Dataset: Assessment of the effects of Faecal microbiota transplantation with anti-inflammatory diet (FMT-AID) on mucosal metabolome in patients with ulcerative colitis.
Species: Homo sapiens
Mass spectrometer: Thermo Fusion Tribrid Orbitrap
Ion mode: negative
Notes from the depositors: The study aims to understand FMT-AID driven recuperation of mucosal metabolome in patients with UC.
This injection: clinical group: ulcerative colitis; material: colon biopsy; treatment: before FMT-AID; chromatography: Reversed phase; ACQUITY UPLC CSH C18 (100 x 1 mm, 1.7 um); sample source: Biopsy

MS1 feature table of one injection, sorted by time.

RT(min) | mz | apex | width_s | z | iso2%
8.36 | 608.2400 | 9.4e3 | 7 | - | -
8.36 | 93.0344 | 8.3e3 | 27 | - | -
8.36 | 247.0648 | 7.2e3 | 20 | - | -
8.36 | 314.1975 | 6.8e3 | 7 | - | -
8.39 | 277.0672 | 4.3e4 | 7 | - | -
8.39 | 222.0773 | 4.2e4 | 28 | 1 | -
8.39 | 271.0502 | 2.9e4 | 7 | - | -
8.39 | 400.1912 | 1.7e4 | 7 | - | -
8.39 | 339.0376 | 1.5e4 | 7 | - | -
8.39 | 191.0350 | 1.5e4 | 7 | - | -
8.39 | 585.2532 | 1.2e4 | 12 | - | -
8.39 | 203.4988 | 1.2e4 | 101 | - | -
8.39 | 251.0309 | 1.0e4 | 84 | - | -
8.39 | 266.5379 | 1.0e4 | 92 | - | -
8.39 | 246.5768 | 9.1e3 | 18 | - | -
8.39 | 205.0118 | 9.1e3 | 18 | - | -
8.39 | 178.9573 | 8.6e3 | 44 | - | -
8.42 | 313.1447 | 3.6e4 | 7 | - | -
8.42 | 237.1134 | 2.2e4 | 9 | - | -
8.42 | 431.2290 | 1.2e4 | 11 | - | -
8.42 | 181.0870 | 8.1e3 | 44 | - | -
8.42 | 100.9349 | 7.9e3 | 12 | - | -
8.45 | 452.1499 | 4.7e4 | 11 | 1 | -
8.45 | 814.3848 | 3.7e4 | 9 | 1 | -
8.45 | 213.0745 | 2.2e4 | 9 | - | -
8.45 | 529.1945 | 2.1e4 | 16 | - | -
8.45 | 182.0751 | 1.8e4 | 304 | - | -
8.45 | 203.1289 | 1.7e4 | 18 | - | -
8.45 | 183.1026 | 1.3e4 | 75 | - | -
8.45 | 281.1396 | 1.2e4 | 16 | - | -
8.45 | 357.0982 | 1.2e4 | 7 | - | -
8.45 | 253.1083 | 1.2e4 | 21 | - | -
8.45 | 259.0103 | 8.6e3 | 16 | - | -
8.45 | 252.0387 | 7.5e3 | 14 | - | -
8.45 | 169.0506 | 6.9e3 | 12 | - | -
8.45 | 222.0021 | 6.8e3 | 11 | - | -
8.48 | 243.1239 | 4.9e4 | 12 | - | -
8.48 | 211.0976 | 2.9e4 | 18 | - | -
8.48 | 245.1396 | 2.7e4 | 9 | - | -
8.48 | 254.0544 | 1.5e4 | 112 | - | -
